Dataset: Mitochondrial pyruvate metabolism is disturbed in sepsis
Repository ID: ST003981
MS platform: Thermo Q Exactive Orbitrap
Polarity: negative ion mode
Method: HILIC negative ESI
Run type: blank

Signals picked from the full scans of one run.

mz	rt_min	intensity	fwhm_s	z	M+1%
419.104	28.37	9.5e5	44	-	-
484.411	28.37	5.9e5	14	-	-
314.077	28.37	3.9e5	10	-	-
371.326	28.40	4.3e6	21	-	-
251.152	28.40	6.5e5	16	-	-
403.295	28.40	3.5e5	38	-	-
264.160	28.40	3.4e5	21	-	-
372.257	28.41	6.3e5	27	-	-
254.212	28.41	3.5e5	14	-	-
334.213	28.41	3.1e5	9	-	-
169.017	28.42	2.1e6	336	-	-
401.256	28.42	3.9e5	14	-	-
358.258	28.43	3.7e6	20	1	17
372.330	28.43	9.6e5	20	-	-
314.232	28.43	8.9e5	16	-	-
123.082	28.43	3.5e5	11	-	-
425.301	28.44	2.9e6	14	-	-
374.264	28.44	4.2e5	23	-	-
351.263	28.47	1.0e7	14	1	23
222.149	28.48	1.0e6	20	-	-
452.385	28.48	4.8e5	14	-	-
407.290	28.49	1.4e6	18	1	30
479.385	28.49	3.6e5	15	-	-
326.241	28.49	3.4e5	4	-	-
428.312	28.49	3.2e5	21	-	-
355.295	28.50	7.2e5	25	-	-
381.238	28.50	3.2e5	25	-	-
185.154	28.51	3.5e6	18	1	12
128.108	28.51	1.9e6	16	-	-
467.312	28.51	4.4e5	121	-	-
426.304	28.52	6.9e5	14	-	-
266.212	28.53	1.1e7	16	1	16
302.188	28.53	1.7e6	17	-	-
387.240	28.53	7.4e5	19	-	-
304.185	28.53	5.5e5	16	-	-
272.222	28.53	5.1e5	14	-	-
533.432	28.53	4.8e5	11	-	-
288.217	28.53	3.5e5	9	-	-
439.280	28.53	3.3e5	49	-	-
393.274	28.54	1.7e6	16	-	-
302.232	28.56	1.1e6	17	-	-
303.191	28.56	4.0e5	22	-	-
424.288	28.56	3.1e5	9	-	-
451.317	28.57	7.2e5	35	-	-
392.363	28.57	5.8e5	15	-	-
435.322	28.57	4.5e5	18	-	-
394.278	28.57	3.9e5	16	-	-
441.405	28.57	3.2e5	10	-	-
423.285	28.58	1.2e6	20	-	-
201.077	28.58	3.1e5	34	-	-
363.263	28.59	1.1e6	16	-	-
362.195	28.59	5.6e5	15	-	-
212.070	28.59	3.1e5	38	-	-
233.154	28.60	3.3e6	14	1	16
346.200	28.62	2.7e6	15	1	19
411.285	28.62	2.2e6	64	1	24
417.311	28.62	4.2e5	13	-	-
279.195	28.63	9.4e5	11	-	-
322.237	28.63	8.4e5	44	-	-
350.232	28.64	2.1e6	17	-	-
213.074	28.64	3.9e5	80	-	-
477.333	28.65	1.6e6	17	1	35
311.221	28.65	1.4e6	13	1	18
349.284	28.65	6.6e5	25	-	-
235.082	28.65	3.2e5	37	-	-
265.138	28.66	5.9e5	11	-	-
453.288	28.66	5.9e5	14	-	-
453.296	28.66	5.6e5	128	-	-
399.241	28.66	5.1e5	14	-	-
352.211	28.66	4.2e5	34	-	-
351.235	28.67	4.7e5	16	-	-
378.263	28.67	3.3e5	9	-	-
96.960	28.68	7.3e5	13	-	-
156.067	28.68	3.1e5	36	-	-
309.253	28.69	8.2e5	17	-	-
354.263	28.70	1.5e6	24	1	25
266.147	28.70	1.2e6	11	-	-
347.149	28.70	8.6e5	11	-	-
96.960	28.70	5.1e5	13	-	-
597.423	28.70	4.1e5	8	-	-
328.190	28.70	3.5e5	12	-	-
401.301	28.71	5.9e5	15	-	-
389.256	28.71	4.1e5	26	-	-
295.238	28.72	6.9e5	16	-	-
300.236	28.72	4.9e5	16	-	-
493.364	28.72	3.9e5	26	-	-
536.407	28.72	3.4e5	16	-	-
269.211	28.73	1.8e6	31	1	22
398.290	28.73	1.1e6	45	1	26
423.321	28.73	9.7e5	44	-	-
379.259	28.73	6.9e5	43	-	-
335.209	28.73	4.4e5	16	-	-
298.237	28.73	4.1e5	25	-	-
384.274	28.74	9.9e5	28	-	-
338.268	28.74	6.5e5	64	-	-
495.307	28.74	3.1e5	32	-	-
368.327	28.75	4.7e5	12	-	-
429.332	28.75	4.5e5	18	-	-
461.301	28.75	3.6e5	40	-	-
123.009	28.75	3.2e5	20	-	-
400.269	28.75	3.1e5	26	-	-
299.233	28.76	2.9e6	16	-	-
505.328	28.76	3.3e5	53	-	-
323.269	28.76	3.1e5	22	-	-
391.272	28.77	3.5e5	25	-	-
102.028	28.77	3.3e5	54	-	-
170.155	28.77	3.3e5	14	-	-
415.316	28.78	1.2e6	30	-	-
353.251	28.78	6.2e5	20	-	-
368.152	28.78	4.9e5	84	-	-
405.251	28.78	3.1e5	17	-	-
408.274	28.78	5.4e5	13	-	-
457.327	28.78	5.3e5	14	-	-
429.296	28.79	1.2e6	27	1	26
197.154	28.80	2.4e6	26	1	15
436.317	28.80	1.6e6	14	1	30
262.180	28.80	1.1e6	15	-	-
254.248	28.80	5.9e5	12	-	-
265.155	28.80	5.8e5	7	-	-
399.285	28.81	2.7e6	15	1	23
333.253	28.82	3.3e5	12	-	-
480.344	28.83	4.9e5	16	-	-
339.263	28.84	4.0e5	45	-	-
370.258	28.85	1.3e6	16	1	25
384.285	28.85	5.8e5	20	-	-
361.211	28.85	5.5e5	12	-	-
247.170	28.85	4.9e5	19	-	-
393.294	28.85	3.7e5	28	-	-
169.087	28.85	3.2e5	57	-	-
357.274	28.86	1.5e6	17	1	19
444.307	28.86	1.0e6	20	-	-
439.353	28.86	5.3e5	23	-	-
313.248	28.86	3.1e5	21	-	-
427.353	28.86	3.1e5	13	-	-
419.254	28.87	6.6e5	16	-	-
429.324	28.88	1.3e6	18	-	-
213.074	28.88	4.2e5	33	-	-
431.321	28.88	4.1e5	18	-	-
453.369	28.89	8.7e6	18	1	27
352.247	28.89	2.8e6	21	-	-
397.278	28.89	3.2e5	20	-	-
393.347	28.90	6.8e6	18	1	25
297.152	28.91	1.2e7	14	1	18
335.269	28.92	3.3e5	8	-	-
277.180	28.93	3.6e5	18	-	-
212.080	28.93	3.4e5	9	-	-
295.226	28.94	1.2e6	18	1	18
238.108	28.94	3.1e5	72	-	-
381.238	28.95	3.9e5	13	-	-
206.155	28.96	4.3e5	24	-	-
209.067	28.98	3.3e5	60	-	-
241.155	28.98	3.2e5	19	-	-
271.227	29.00	3.4e6	16	1	15
497.323	29.00	5.0e5	23	-	-
470.396	29.00	3.2e5	14	-	-
392.243	29.01	9.6e5	13	-	-
323.221	29.01	3.7e5	12	-	-
343.295	29.02	4.9e5	20	-	-
466.365	29.02	4.9e5	13	-	-
364.247	29.04	3.5e5	29	-	-
311.269	29.05	1.1e6	16	-	-
332.221	29.05	7.4e5	27	-	-
417.275	29.05	4.1e5	51	-	-
310.176	29.06	3.3e6	2	-	-
437.338	29.06	1.4e6	13	1	28
212.080	29.06	3.3e5	7	-	-
243.196	29.07	3.7e5	12	-	-
346.258	29.09	1.0e6	27	-	-
417.251	29.09	4.0e5	14	-	-
199.170	29.10	8.3e6	14	-	-
221.154	29.10	1.9e6	14	1	15
347.232	29.10	5.2e5	25	-	-
405.275	29.10	4.8e5	55	-	-
391.176	29.10	4.3e5	10	-	-
293.211	29.10	3.8e5	19	-	-
531.344	29.10	3.5e5	21	-	-
433.306	29.11	2.1e6	13	-	-
465.333	29.11	1.7e6	14	1	34
441.296	29.11	1.7e6	16	1	27
336.253	29.11	1.3e6	53	-	-
493.328	29.11	6.6e5	18	-	-
477.297	29.11	3.7e5	25	-	-
212.080	29.11	3.5e5	2	-	-
436.289	29.11	3.1e5	18	-	-
405.252	29.12	3.1e5	14	-	-
475.317	29.13	6.6e5	15	-	-
393.293	29.13	3.8e5	14	-	-
434.310	29.14	5.5e5	14	-	-
402.259	29.14	3.3e5	10	-	-
310.176	29.15	1.0e7	8	-	-
200.173	29.15	1.0e6	14	-	-
258.206	29.15	5.5e5	16	-	-
434.302	29.15	3.4e5	14	-	-
186.150	29.15	3.2e5	20	-	-
425.301	29.16	8.7e6	14	1	27
234.113	29.16	8.1e5	16	-	-
478.336	29.16	3.2e5	22	-	-
312.180	29.17	4.1e5	58	-	-
311.179	29.19	4.7e5	10	-	-
313.237	29.20	7.5e5	13	-	-
279.162	29.20	6.4e5	10	-	-
186.973	29.20	3.4e5	134	-	-
340.247	29.21	1.0e6	19	-	-
309.165	29.21	4.2e5	7	-	-
458.322	29.21	3.2e5	12	-	-
284.222	29.23	5.0e6	16	1	17
401.256	29.23	1.6e6	15	-	-
400.306	29.23	5.4e5	32	-	-
214.081	29.23	3.6e5	10	-	-
328.248	29.24	5.8e6	13	1	20
268.227	29.25	1.7e6	15	1	18
330.227	29.25	1.6e6	17	1	23
278.223	29.25	7.6e5	12	-	-
421.342	29.25	3.4e5	27	-	-
403.253	29.25	5.2e5	14	-	-
180.176	29.25	4.4e5	12	-	-
393.293	29.25	3.8e5	6	-	-
313.248	29.26	3.1e5	25	-	-
371.290	29.27	8.0e6	13	1	22
488.349	29.27	6.8e5	16	-	-
325.284	29.27	5.3e5	15	-	-
433.343	29.27	3.5e5	10	-	-
427.280	29.28	3.1e6	16	1	25
252.160	29.28	2.0e6	15	1	19
447.322	29.28	6.7e5	16	-	-
403.236	29.28	5.8e5	16	-	-
367.295	29.28	5.7e5	34	-	-
373.269	29.29	4.1e5	52	-	-
494.396	29.29	3.8e5	18	-	-
334.237	29.30	2.0e6	13	-	-
385.305	29.30	1.2e6	21	-	-
236.129	29.30	3.6e5	27	-	-
212.080	29.31	3.6e5	11	-	-
428.312	29.32	3.1e5	14	-	-
347.268	29.33	4.2e5	14	-	-
393.293	29.33	3.9e5	7	-	-
312.171	29.34	4.3e6	6	1	9
365.279	29.34	2.3e6	34	-	-
412.269	29.34	1.4e6	16	1	21
313.163	29.34	1.1e6	13	-	-
335.240	29.34	4.4e5	14	-	-
407.267	29.34	3.4e5	12	-	-
235.082	29.34	3.1e5	87	-	-
423.285	29.38	1.1e6	18	1	29
366.283	29.38	5.1e5	34	-	-
213.074	29.38	4.0e5	9	-	-
183.139	29.39	5.0e5	21	-	-
436.390	29.39	4.4e5	11	-	-
256.191	29.39	3.6e5	14	-	-
133.014	29.40	3.9e5	144	-	-
252.196	29.40	3.3e5	51	-	-
256.118	29.40	3.3e5	53	-	-
389.256	29.40	3.1e5	7	-	-
470.359	29.40	3.1e5	28	-	-
145.014	29.41	3.3e5	138	-	-
386.289	29.42	4.3e6	14	1	23
405.251	29.42	4.6e5	37	-	-
393.293	29.42	4.5e5	9	-	-
212.080	29.42	3.3e5	9	-	-
441.332	29.43	7.7e5	17	-	-
102.056	29.44	4.3e5	123	-	-
469.328	29.45	5.4e5	47	-	-
309.253	29.45	4.4e5	20	-	-
161.046	29.46	1.3e7	5	-	-
369.274	29.46	4.0e6	30	1	24
393.311	29.46	4.0e5	23	-	-
425.373	29.46	3.2e5	18	-	-
348.252	29.47	4.1e5	18	-	-
213.074	29.47	3.1e5	2	-	-
401.337	29.47	6.5e5	28	-	-
390.264	29.47	3.8e5	17	-	-
494.359	29.47	3.5e5	14	-	-
410.290	29.47	3.3e5	18	-	-
341.315	29.47	3.3e5	13	-	-
270.207	29.49	1.3e6	21	1	17
250.144	29.50	5.4e6	13	1	17
297.242	29.51	1.8e6	17	1	20
393.293	29.51	4.7e5	5	-	-
156.139	29.51	3.6e5	13	-	-
357.274	29.52	3.9e6	13	-	-
414.332	29.52	6.2e5	13	-	-
491.348	29.52	5.6e5	40	-	-
354.311	29.52	3.9e5	15	-	-
297.253	29.52	3.7e5	14	-	-
213.074	29.53	3.8e5	4	-	-
211.153	29.54	1.1e6	15	-	-
536.407	29.54	7.2e5	36	-	-
358.277	29.55	7.6e5	13	-	-
421.225	29.55	3.8e5	9	-	-
449.301	29.56	2.1e6	14	1	26
341.126	29.56	1.8e6	52	-	-
337.284	29.56	1.8e6	14	1	21
451.353	29.56	6.4e5	29	-	-
257.211	29.56	4.7e5	15	-	-
377.316	29.56	4.2e5	12	-	-
393.293	29.56	4.0e5	2	-	-
281.105	29.56	3.9e5	36	-	-
98.061	29.56	3.1e5	22	-	-
485.278	29.57	8.7e6	12	1	23
213.186	29.58	2.8e6	15	1	13
212.080	29.59	4.5e5	6	-	-
213.074	29.59	4.3e5	7	-	-
366.263	29.60	7.8e5	39	-	-
320.305	29.61	1.2e6	16	1	23
359.253	29.61	7.4e5	15	-	-
393.293	29.61	4.6e5	3	-	-
333.230	29.61	3.3e5	10	-	-
529.305	29.63	4.1e6	11	1	25
295.201	29.63	2.1e6	20	1	17
212.080	29.64	3.1e5	7	-	-
393.293	29.66	4.7e5	3	-	-
421.306	29.67	1.1e6	23	1	26
380.327	29.67	4.7e5	17	-	-
466.365	29.67	4.0e5	11	-	-
573.332	29.68	2.6e6	10	1	28
352.247	29.68	1.6e6	14	1	24
430.328	29.68	1.1e6	33	-	-
479.385	29.68	6.7e5	18	-	-
455.312	29.68	3.9e5	118	-	-
285.254	29.68	3.2e5	14	-	-
272.222	29.69	2.8e6	13	1	16
324.253	29.69	1.1e6	15	1	20
168.176	29.69	6.5e5	14	-	-
362.253	29.70	2.3e6	16	1	22
340.247	29.70	1.7e6	13	-	-
439.317	29.70	1.1e6	37	-	-
393.293	29.70	4.5e5	7	-	-
617.358	29.71	1.3e6	11	-	-
415.353	29.72	4.5e5	13	-	-
260.149	29.73	3.2e5	59	-	-
195.066	29.73	3.1e5	6	-	-
205.159	29.74	5.6e6	14	1	15
165.041	29.74	2.6e6	12	-	-
262.180	29.74	8.1e5	19	-	-
212.080	29.74	4.0e5	6	-	-
341.251	29.74	3.3e5	12	-	-
269.186	29.75	5.7e5	13	-	-
618.361	29.75	3.8e5	10	-	-
213.074	29.75	3.6e5	6	-	-
269.223	29.75	3.4e5	20	-	-
166.040	29.75	3.1e5	8	-	-
379.295	29.76	9.5e5	17	-	-
705.409	29.76	4.6e5	10	-	-
428.312	29.76	3.7e5	14	-	-
489.333	29.76	3.6e5	124	-	-
578.491	29.77	7.7e5	125	-	-
360.227	29.77	6.9e5	13	-	-
490.365	29.77	3.5e5	26	-	-
443.312	29.77	3.1e5	22	-	-
414.285	29.78	8.7e5	20	1	26
435.358	29.78	8.3e5	18	-	-
661.384	29.78	8.0e5	11	-	-
256.236	29.78	3.1e5	40	-	-
305.211	29.79	4.6e5	16	-	-
356.234	29.80	4.0e5	11	-	-
421.379	29.81	5.8e5	23	-	-
413.301	29.82	1.2e7	13	1	24
389.256	29.82	2.0e6	13	1	18
139.076	29.82	1.9e6	16	-	-
399.285	29.82	1.1e6	18	-	-
393.293	29.82	5.4e5	11	-	-
422.338	29.82	4.6e5	20	-	-
482.359	29.82	4.0e5	17	-	-
404.280	29.82	3.5e5	47	-	-
192.139	29.83	6.1e5	33	-	-
454.336	29.83	5.6e5	14	-	-
390.300	29.85	3.5e5	16	-	-
444.343	29.85	3.2e5	17	-	-
418.306	29.86	4.5e5	20	-	-
213.074	29.87	4.2e5	6	-	-
213.197	29.87	4.1e5	21	-	-
214.080	29.87	3.2e5	37	-	-
426.321	29.87	3.1e5	15	-	-
269.211	29.88	1.2e6	14	-	-
330.227	29.88	1.2e6	15	-	-
454.372	29.88	3.4e5	17	-	-
453.333	29.89	1.9e6	14	-	-
437.107	29.89	1.3e6	52	-	-
320.198	29.89	8.4e5	15	-	-
372.274	29.89	3.6e5	20	-	-
407.290	29.91	6.2e5	20	-	-
227.212	29.92	6.7e5	16	-	-
376.261	29.92	5.5e5	13	-	-
429.332	29.92	5.0e5	16	-	-
293.186	29.92	4.1e5	16	-	-
461.151	29.93	4.9e6	72	-	-
393.293	29.93	5.7e5	9	-	-
437.338	29.93	3.8e5	14	-	-
433.306	29.94	2.0e6	14	1	25
441.296	29.94	8.8e5	14	-	-
415.259	29.94	5.2e5	15	-	-
475.354	29.94	3.8e5	75	-	-
296.222	29.95	2.8e6	14	1	19
397.306	29.95	1.8e6	17	1	28
297.253	29.95	6.4e5	15	-	-
653.301	29.95	3.6e5	10	-	-
209.067	29.95	3.2e5	17	-	-
462.151	29.96	9.2e5	64	-	-
347.268	29.96	5.3e5	16	-	-
403.127	29.96	3.7e5	59	-	-
